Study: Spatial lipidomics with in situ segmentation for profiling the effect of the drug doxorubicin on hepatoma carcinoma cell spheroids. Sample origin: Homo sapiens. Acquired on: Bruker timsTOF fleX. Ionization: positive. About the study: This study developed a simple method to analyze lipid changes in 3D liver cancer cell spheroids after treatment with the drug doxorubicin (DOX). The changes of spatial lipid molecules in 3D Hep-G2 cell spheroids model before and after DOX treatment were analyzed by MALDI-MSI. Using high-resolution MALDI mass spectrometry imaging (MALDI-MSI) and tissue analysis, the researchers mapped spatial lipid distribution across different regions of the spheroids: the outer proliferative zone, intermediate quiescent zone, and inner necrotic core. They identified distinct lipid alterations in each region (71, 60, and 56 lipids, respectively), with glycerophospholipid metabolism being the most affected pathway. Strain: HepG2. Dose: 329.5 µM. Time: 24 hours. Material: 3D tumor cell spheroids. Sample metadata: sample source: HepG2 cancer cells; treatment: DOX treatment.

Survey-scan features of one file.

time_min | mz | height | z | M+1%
8.89 | 706.529 | 5.2e3 | 1 | 40
8.89 | 788.605 | 4.5e3 | 1 | 41
8.89 | 395.111 | 4.4e3 | 1 | 16
8.90 | 780.542 | 4.4e3 | 1 | 50
8.91 | 786.590 | 1.2e4 | 1 | 45
8.91 | 758.559 | 9.0e3 | 1 | 50
8.92 | 433.233 | 5.0e3 | 1 | 36
8.92 | 273.035 | 2.1e4 | 1 | 18
8.92 | 361.967 | 4.5e3 | - | -
8.93 | 496.715 | 8.2e3 | - | -
8.95 | 395.111 | 5.5e3 | 1 | 12
8.95 | 527.152 | 5.1e3 | 1 | 20
8.97 | 758.560 | 9.4e3 | 1 | 50
8.97 | 361.967 | 8.5e3 | 1 | 37
8.97 | 733.548 | 5.8e3 | - | -
8.97 | 433.233 | 4.6e3 | 1 | 34
8.97 | 732.544 | 1.2e4 | - | -
8.98 | 273.035 | 1.2e4 | 1 | 18
8.99 | 732.544 | 1.9e4 | 1 | 45
8.99 | 760.575 | 1.8e4 | 1 | 43
8.99 | 786.590 | 1.2e4 | 1 | 48
8.99 | 758.559 | 1.1e4 | 1 | 47
8.99 | 706.529 | 4.9e3 | 1 | 41
8.99 | 704.514 | 4.5e3 | 1 | 36
9.00 | 457.014 | 4.8e3 | - | -
9.00 | 381.813 | 6.7e3 | - | -
9.01 | 496.715 | 1.1e4 | - | -
9.01 | 382.820 | 9.8e3 | - | -
9.01 | 366.104 | 1.4e4 | - | -
9.01 | 395.111 | 4.6e3 | 1 | 17
9.02 | 273.036 | 1.3e4 | 1 | 18
9.02 | 732.544 | 1.4e4 | - | -
9.02 | 758.559 | 9.0e3 | 1 | 47
9.02 | 780.541 | 4.9e3 | - | -
9.03 | 760.575 | 1.9e4 | - | -
9.03 | 783.561 | 7.4e3 | 1 | 63
9.03 | 808.573 | 7.3e3 | 1 | 51
9.03 | 810.587 | 4.6e3 | - | -
9.04 | 706.529 | 5.3e3 | 1 | 44
9.04 | 782.557 | 1.6e4 | - | -
9.04 | 761.579 | 8.9e3 | 1 | 31
9.04 | 754.526 | 8.5e3 | - | -
9.04 | 734.558 | 5.2e3 | 1 | 38
9.07 | 786.590 | 1.1e4 | 1 | 46
9.07 | 758.560 | 8.6e3 | 1 | 47
9.07 | 273.035 | 2.0e4 | 1 | 16
9.07 | 361.967 | 5.5e3 | 1 | 37
9.08 | 457.013 | 6.7e3 | - | -
9.10 | 395.111 | 9.1e3 | 1 | 15
9.10 | 527.152 | 7.9e3 | 1 | 20
9.10 | 203.049 | 5.0e3 | - | -
9.10 | 501.115 | 4.8e3 | 1 | 18
9.10 | 261.084 | 4.4e3 | - | -
9.11 | 273.035 | 2.5e4 | 1 | 18
9.11 | 361.967 | 7.3e3 | 1 | 39
9.13 | 732.544 | 1.2e4 | 1 | 43
9.13 | 273.035 | 1.1e4 | 1 | 14
9.13 | 786.590 | 9.4e3 | 1 | 53
9.13 | 758.559 | 9.3e3 | 1 | 45
9.13 | 754.526 | 5.9e3 | - | -
9.13 | 808.572 | 5.2e3 | 1 | 52
9.13 | 780.541 | 4.4e3 | 1 | 42
9.14 | 754.526 | 6.9e3 | - | -
9.14 | 395.111 | 6.0e3 | - | -
9.15 | 457.014 | 5.0e3 | - | -
9.16 | 273.035 | 8.7e3 | 1 | 17
9.17 | 732.544 | 1.6e4 | 1 | 45
9.17 | 786.590 | 1.1e4 | 1 | 47
9.17 | 758.559 | 9.1e3 | 1 | 45
9.17 | 782.557 | 1.9e4 | 1 | 51
9.17 | 808.572 | 9.0e3 | 1 | 44
9.17 | 754.526 | 9.0e3 | 1 | 42
9.17 | 780.541 | 5.5e3 | - | -
9.18 | 760.575 | 2.0e4 | 1 | 49
9.18 | 734.558 | 5.6e3 | 1 | 38
9.18 | 706.529 | 5.6e3 | 1 | 43
9.18 | 810.588 | 5.2e3 | 1 | 49
9.18 | 788.604 | 4.4e3 | 1 | 47
9.19 | 361.967 | 5.2e3 | 1 | 32
9.19 | 732.544 | 1.4e4 | - | -
9.19 | 782.557 | 1.2e4 | 1 | 43
9.19 | 754.526 | 9.0e3 | 1 | 49
9.19 | 780.541 | 5.8e3 | - | -
9.20 | 457.013 | 5.8e3 | - | -
9.20 | 808.572 | 7.7e3 | 1 | 44
9.21 | 786.590 | 1.1e4 | 1 | 49
9.22 | 758.560 | 8.1e3 | 1 | 44
9.22 | 273.035 | 2.1e4 | 1 | 15
9.22 | 361.967 | 4.9e3 | 1 | 36
9.23 | 457.014 | 6.4e3 | 1 | 14
9.23 | 364.810 | 4.4e3 | 1 | 9
9.23 | 527.151 | 9.5e3 | 1 | 21
9.23 | 395.111 | 8.9e3 | 1 | 14
9.23 | 203.049 | 5.5e3 | - | -
9.23 | 501.115 | 4.8e3 | 1 | 24
9.25 | 527.152 | 4.6e3 | - | -
9.25 | 395.111 | 4.9e3 | - | -
9.26 | 433.233 | 4.9e3 | 1 | 32
9.26 | 361.967 | 6.7e3 | 1 | 37
9.28 | 273.035 | 2.6e4 | 1 | 16
9.28 | 760.575 | 1.7e4 | 1 | 44
9.28 | 732.544 | 1.6e4 | 1 | 45
9.28 | 786.590 | 1.3e4 | 1 | 46
9.28 | 758.560 | 1.2e4 | 1 | 47
9.28 | 782.557 | 7.9e3 | - | -
9.28 | 754.526 | 6.3e3 | 1 | 45
9.28 | 808.572 | 5.8e3 | 1 | 48
9.28 | 780.542 | 5.0e3 | 1 | 46
9.28 | 433.233 | 4.4e3 | - | -
9.30 | 395.111 | 5.2e3 | 1 | 18
9.30 | 273.035 | 8.3e3 | 1 | 14
9.31 | 782.558 | 1.8e4 | - | -
9.31 | 732.544 | 1.5e4 | 1 | 45
9.31 | 758.560 | 9.9e3 | 1 | 46
9.31 | 780.542 | 6.0e3 | - | -
9.31 | 784.571 | 5.9e3 | 1 | 35
9.31 | 787.594 | 5.0e3 | - | -
9.34 | 754.526 | 8.4e3 | 1 | 50
9.34 | 783.561 | 6.6e3 | - | -
9.34 | 788.604 | 5.7e3 | 1 | 46
9.34 | 810.587 | 4.8e3 | - | -
9.34 | 732.545 | 2.4e4 | 1 | 42
9.34 | 786.590 | 1.4e4 | 1 | 44
9.34 | 758.560 | 1.3e4 | 1 | 47
9.34 | 273.036 | 1.3e4 | 1 | 15
9.34 | 706.529 | 7.9e3 | 1 | 38
9.35 | 808.572 | 8.6e3 | 1 | 51
9.35 | 780.542 | 5.9e3 | 1 | 53
9.35 | 395.111 | 5.2e3 | 1 | 12
9.37 | 273.035 | 2.1e4 | 1 | 17
9.37 | 361.967 | 5.5e3 | - | -
9.38 | 457.014 | 7.9e3 | - | -
9.38 | 527.151 | 8.3e3 | 1 | 21
9.38 | 203.049 | 5.3e3 | 1 | 8
9.38 | 501.115 | 5.1e3 | 1 | 24
9.38 | 395.111 | 5.6e3 | 1 | 14
9.38 | 273.036 | 1.3e4 | 1 | 16
9.38 | 246.806 | 1.2e4 | - | -
9.38 | 250.916 | 4.4e3 | - | -
9.40 | 366.104 | 2.0e4 | 1 | 23
9.41 | 361.967 | 7.0e3 | 1 | 34
9.41 | 247.085 | 4.9e3 | 1 | 15
9.41 | 357.973 | 4.4e3 | 1 | 26
9.41 | 250.915 | 5.0e3 | 1 | 7
9.42 | 732.544 | 1.1e4 | 1 | 45
9.42 | 758.559 | 7.4e3 | - | -
9.42 | 786.590 | 8.6e3 | 1 | 56
9.42 | 760.575 | 1.2e4 | 1 | 42
9.42 | 808.572 | 5.6e3 | 1 | 53
9.43 | 780.541 | 4.6e3 | - | -
9.44 | 457.013 | 4.5e3 | - | -
9.46 | 273.035 | 1.2e4 | - | -
9.46 | 758.559 | 1.1e4 | 1 | 45
9.46 | 786.590 | 9.7e3 | 1 | 50
9.46 | 733.548 | 7.6e3 | - | -
9.46 | 808.573 | 8.7e3 | - | -
9.46 | 780.542 | 5.6e3 | - | -
9.46 | 760.575 | 2.3e4 | 1 | 44
9.46 | 782.557 | 1.9e4 | 1 | 47
9.46 | 732.544 | 1.8e4 | - | -
9.46 | 754.526 | 8.4e3 | 1 | 49
9.46 | 706.529 | 5.9e3 | 1 | 39
9.46 | 810.588 | 5.0e3 | 1 | 51
9.47 | 457.014 | 4.7e3 | - | -
9.49 | 760.575 | 1.9e4 | 1 | 48
9.49 | 732.544 | 1.8e4 | 1 | 43
9.49 | 754.526 | 8.6e3 | 1 | 41
9.49 | 706.528 | 5.3e3 | 1 | 38
9.50 | 786.590 | 1.0e4 | 1 | 47
9.50 | 758.560 | 8.5e3 | 1 | 45
9.50 | 808.572 | 7.0e3 | 1 | 45
9.50 | 780.541 | 5.7e3 | 1 | 43
9.52 | 273.035 | 1.2e4 | 1 | 13
9.53 | 457.013 | 6.3e3 | 1 | 14
9.53 | 357.972 | 4.8e3 | 1 | 21
9.53 | 203.049 | 5.9e3 | 1 | 10
9.53 | 501.115 | 5.3e3 | 1 | 27
9.54 | 527.151 | 1.0e4 | 1 | 19
9.54 | 395.111 | 8.9e3 | 1 | 14
9.56 | 273.036 | 1.7e4 | 1 | 17
9.56 | 361.967 | 4.7e3 | - | -
9.57 | 496.715 | 1.8e4 | 1 | 8
9.57 | 382.820 | 1.7e4 | 1 | 8
9.57 | 381.813 | 1.1e4 | - | -
9.57 | 495.707 | 6.9e3 | - | -
9.57 | 808.572 | 4.7e3 | 1 | 54
9.57 | 786.591 | 8.7e3 | - | -
9.58 | 732.544 | 1.0e4 | 1 | 46
9.58 | 758.560 | 7.3e3 | - | -
9.58 | 760.575 | 1.2e4 | 1 | 45
9.59 | 782.557 | 8.2e3 | 1 | 50
9.59 | 754.526 | 5.3e3 | - | -
9.60 | 273.035 | 8.7e3 | - | -
9.60 | 457.014 | 4.8e3 | - | -
9.60 | 273.036 | 8.1e3 | - | -
9.63 | 366.104 | 1.2e4 | 1 | 22
9.63 | 760.575 | 2.0e4 | 1 | 47
9.63 | 732.544 | 1.4e4 | - | -
9.63 | 758.559 | 7.8e3 | - | -
9.63 | 706.529 | 5.9e3 | 1 | 39
9.63 | 784.571 | 4.6e3 | 1 | 42
9.63 | 734.557 | 4.4e3 | 1 | 36
9.63 | 273.035 | 1.1e4 | 1 | 16
9.63 | 782.557 | 1.5e4 | 1 | 50
9.63 | 754.526 | 8.3e3 | 1 | 37
9.63 | 808.573 | 6.7e3 | - | -
9.63 | 780.542 | 4.8e3 | 1 | 42
9.63 | 810.587 | 4.5e3 | - | -
9.63 | 395.111 | 4.4e3 | 1 | 23
9.65 | 273.036 | 1.4e4 | 1 | 14
9.65 | 786.590 | 9.8e3 | 1 | 43
9.65 | 758.559 | 8.3e3 | 1 | 47
9.65 | 733.547 | 5.3e3 | - | -
9.65 | 395.111 | 4.4e3 | - | -
9.65 | 808.572 | 7.4e3 | 1 | 45
9.66 | 786.590 | 1.1e4 | 1 | 50
9.66 | 732.544 | 1.1e4 | 1 | 43
9.66 | 782.557 | 8.7e3 | 1 | 46
9.66 | 758.560 | 8.3e3 | 1 | 43
9.66 | 754.526 | 5.5e3 | 1 | 47
9.66 | 760.575 | 1.4e4 | 1 | 47
9.67 | 184.070 | 2.3e4 | 1 | 6
9.67 | 273.036 | 1.1e4 | - | -
9.68 | 273.036 | 7.6e3 | - | -
9.68 | 457.014 | 6.0e3 | - | -
9.69 | 395.111 | 9.1e3 | - | -
9.69 | 527.152 | 7.4e3 | 1 | 19
9.69 | 203.049 | 5.3e3 | - | -
9.69 | 501.115 | 4.5e3 | 1 | 28
9.71 | 273.035 | 1.4e4 | - | -
9.72 | 732.544 | 1.1e4 | - | -
9.72 | 786.591 | 9.3e3 | - | -
9.72 | 361.967 | 8.4e3 | 1 | 32
9.72 | 758.560 | 7.8e3 | 1 | 48
9.72 | 433.233 | 4.8e3 | 1 | 35
9.72 | 382.820 | 8.8e3 | - | -
9.72 | 381.813 | 6.2e3 | - | -
9.72 | 808.573 | 5.2e3 | - | -
9.73 | 457.014 | 7.0e3 | - | -
9.73 | 754.526 | 6.3e3 | - | -
9.74 | 457.014 | 7.3e3 | - | -
9.74 | 395.111 | 6.2e3 | - | -
9.75 | 457.014 | 7.2e3 | - | -
9.75 | 283.066 | 5.7e3 | 1 | 8
9.75 | 395.111 | 5.4e3 | 1 | 17
9.75 | 367.105 | 4.3e3 | - | -
9.76 | 732.545 | 1.2e4 | 1 | 46
9.76 | 758.559 | 7.5e3 | - | -
9.76 | 273.036 | 1.0e4 | 1 | 16
9.78 | 366.104 | 1.3e4 | - | -
9.78 | 760.575 | 1.7e4 | 1 | 44
9.78 | 273.036 | 1.2e4 | 1 | 18
9.78 | 758.560 | 7.5e3 | - | -
9.78 | 706.529 | 4.9e3 | - | -
9.78 | 782.557 | 1.4e4 | 1 | 44
9.78 | 754.526 | 7.9e3 | 1 | 47
9.78 | 808.573 | 6.5e3 | 1 | 47
9.79 | 732.544 | 1.1e4 | 1 | 48
9.81 | 273.036 | 1.4e4 | 1 | 14
9.81 | 786.591 | 9.8e3 | 1 | 47
9.82 | 457.014 | 1.0e4 | - | -
9.84 | 395.111 | 1.0e4 | - | -
9.85 | 203.049 | 5.9e3 | 1 | 10
9.85 | 527.151 | 9.1e3 | 1 | 18
9.85 | 501.115 | 6.7e3 | 1 | 19
9.85 | 273.036 | 2.3e4 | 1 | 17
9.85 | 361.967 | 7.3e3 | 1 | 36
9.87 | 184.070 | 2.4e4 | 1 | 5
9.87 | 760.575 | 1.4e4 | 1 | 48
9.87 | 732.544 | 1.2e4 | 1 | 46
9.87 | 786.591 | 1.1e4 | 1 | 45
9.87 | 758.560 | 8.6e3 | 1 | 42
9.88 | 273.035 | 8.8e3 | - | -
9.88 | 457.013 | 7.1e3 | - | -
9.89 | 457.013 | 6.6e3 | - | -
9.89 | 395.111 | 4.5e3 | 1 | 17
9.90 | 754.526 | 5.8e3 | 1 | 49
9.90 | 273.036 | 1.3e4 | 1 | 14
9.90 | 808.573 | 5.1e3 | - | -
9.91 | 382.820 | 1.6e4 | 1 | 9
9.91 | 496.715 | 1.4e4 | 1 | 6
9.91 | 760.575 | 1.4e4 | 1 | 49
9.91 | 732.544 | 1.1e4 | 1 | 44
9.91 | 381.813 | 1.0e4 | - | -
9.91 | 786.591 | 7.2e3 | 1 | 48
9.91 | 758.560 | 6.8e3 | 1 | 47
9.91 | 495.708 | 4.8e3 | - | -
9.91 | 360.701 | 4.3e3 | - | -
9.94 | 782.557 | 1.3e4 | 1 | 44
9.94 | 754.526 | 7.9e3 | 1 | 44
9.94 | 273.036 | 9.4e3 | 1 | 19
9.95 | 760.575 | 1.8e4 | 1 | 46
9.95 | 706.529 | 5.3e3 | 1 | 49
9.95 | 732.544 | 1.5e4 | 1 | 47
9.95 | 758.560 | 8.2e3 | 1 | 41
9.96 | 273.036 | 1.1e4 | 1 | 16
9.96 | 808.573 | 6.6e3 | 1 | 38
9.96 | 786.591 | 9.7e3 | 1 | 51
9.97 | 273.035 | 7.0e3 | - | -
9.99 | 395.111 | 7.9e3 | 1 | 16
9.99 | 527.152 | 6.5e3 | - | -
10.00 | 501.115 | 4.5e3 | 1 | 25
10.00 | 273.036 | 1.7e4 | 1 | 18
10.00 | 361.967 | 6.6e3 | 1 | 39
10.02 | 184.070 | 2.3e4 | 1 | 7
10.02 | 760.575 | 1.5e4 | 1 | 40
10.02 | 732.544 | 1.2e4 | 1 | 47
10.02 | 786.590 | 1.0e4 | 1 | 53
10.02 | 758.560 | 8.0e3 | 1 | 46
10.03 | 758.560 | 4.8e3 | 1 | 53
10.04 | 273.036 | 7.9e3 | 1 | 15
10.04 | 760.575 | 1.2e4 | 1 | 43
10.04 | 732.545 | 1.1e4 | 1 | 44
10.04 | 758.560 | 6.4e3 | 1 | 40
10.04 | 786.590 | 6.1e3 | - | -
10.05 | 754.527 | 5.8e3 | 1 | 43
10.05 | 184.070 | 2.4e4 | 1 | 7
10.05 | 782.557 | 8.2e3 | 1 | 49
10.05 | 808.573 | 4.8e3 | 1 | 52
10.06 | 273.036 | 1.2e4 | 1 | 15
10.08 | 782.557 | 1.0e4 | 1 | 47
10.08 | 184.070 | 2.1e4 | - | -
10.08 | 761.579 | 6.1e3 | 1 | 32
10.09 | 273.036 | 1.1e4 | 1 | 16
10.09 | 754.526 | 5.2e3 | 1 | 44
10.10 | 732.544 | 1.2e4 | 1 | 46
10.11 | 808.573 | 5.4e3 | 1 | 54
10.11 | 760.575 | 1.2e4 | - | -
10.11 | 786.591 | 1.1e4 | 1 | 47
10.11 | 758.560 | 7.0e3 | 1 | 53
10.11 | 273.035 | 9.6e3 | 1 | 18
10.14 | 273.035 | 4.4e3 | - | -
10.15 | 527.151 | 5.7e3 | 1 | 24
10.15 | 501.115 | 4.4e3 | 1 | 27
10.16 | 395.111 | 7.0e3 | 1 | 14
10.16 | 273.036 | 1.9e4 | 1 | 16
10.16 | 361.967 | 6.0e3 | 1 | 25
10.18 | 786.590 | 1.0e4 | 1 | 54
10.18 | 273.036 | 1.7e4 | 1 | 13
10.18 | 732.544 | 1.2e4 | 1 | 48
10.18 | 758.560 | 9.2e3 | 1 | 40
10.19 | 382.820 | 2.5e4 | 1 | 8
10.19 | 381.813 | 1.3e4 | - | -
10.19 | 495.708 | 1.0e4 | - | -
10.19 | 457.014 | 6.2e3 | - | -
10.20 | 760.575 | 1.7e4 | 1 | 45
10.20 | 782.557 | 1.3e4 | 1 | 44
10.20 | 732.544 | 1.2e4 | 1 | 50
10.20 | 786.591 | 8.0e3 | 1 | 49
10.20 | 758.560 | 7.6e3 | 1 | 44
10.20 | 754.526 | 7.3e3 | - | -
10.20 | 808.573 | 6.4e3 | 1 | 49
10.20 | 780.542 | 4.6e3 | 1 | 49
10.21 | 273.036 | 1.4e4 | 1 | 18
10.21 | 457.014 | 6.8e3 | - | -
10.22 | 273.035 | 9.1e3 | 1 | 18
10.22 | 184.070 | 2.5e4 | 1 | 6
10.22 | 395.111 | 4.7e3 | - | -
10.23 | 382.821 | 2.4e4 | 1 | 9
10.23 | 381.813 | 1.7e4 | - | -
10.23 | 495.708 | 1.2e4 | - | -
10.23 | 360.701 | 9.4e3 | - | -
10.23 | 246.806 | 6.9e3 | - | -
10.23 | 364.811 | 5.7e3 | - | -
10.24 | 782.557 | 8.1e3 | - | -
10.24 | 395.111 | 5.8e3 | - | -
10.24 | 184.070 | 2.2e4 | - | -
10.24 | 732.544 | 9.3e3 | 1 | 48
10.24 | 786.591 | 5.3e3 | - | -
10.24 | 758.560 | 4.8e3 | 1 | 43
10.25 | 732.544 | 1.3e4 | 1 | 44
10.25 | 758.559 | 8.4e3 | - | -
10.25 | 754.526 | 6.5e3 | 1 | 41
10.25 | 780.542 | 4.5e3 | 1 | 50
10.26 | 808.572 | 6.3e3 | 1 | 46
10.26 | 760.575 | 1.5e4 | 1 | 45
10.26 | 273.036 | 1.3e4 | 1 | 16
10.26 | 786.591 | 1.2e4 | 1 | 55
10.26 | 361.967 | 4.5e3 | - | -
10.27 | 361.967 | 4.8e3 | - | -
10.28 | 457.014 | 6.1e3 | - | -
10.30 | 395.111 | 8.9e3 | - | -
10.30 | 527.151 | 6.2e3 | 1 | 17
10.30 | 203.049 | 4.7e3 | 1 | 6
10.31 | 273.036 | 1.5e4 | - | -
10.33 | 808.573 | 7.8e3 | 1 | 49
10.33 | 780.542 | 5.9e3 | - | -
10.33 | 760.575 | 2.0e4 | 1 | 44
10.33 | 273.036 | 1.5e4 | 1 | 19
10.33 | 786.591 | 1.4e4 | 1 | 48
10.33 | 758.560 | 1.2e4 | 1 | 46
10.33 | 361.967 | 5.4e3 | 1 | 37
10.33 | 732.544 | 1.6e4 | 1 | 44
10.34 | 366.104 | 2.1e4 | 1 | 23
10.34 | 395.111 | 7.0e3 | - | -
10.34 | 457.013 | 9.6e3 | - | -
10.35 | 754.526 | 8.0e3 | 1 | 45
10.35 | 782.557 | 1.2e4 | 1 | 46
10.37 | 457.014 | 5.3e3 | - | -
10.40 | 732.544 | 1.2e4 | 1 | 43
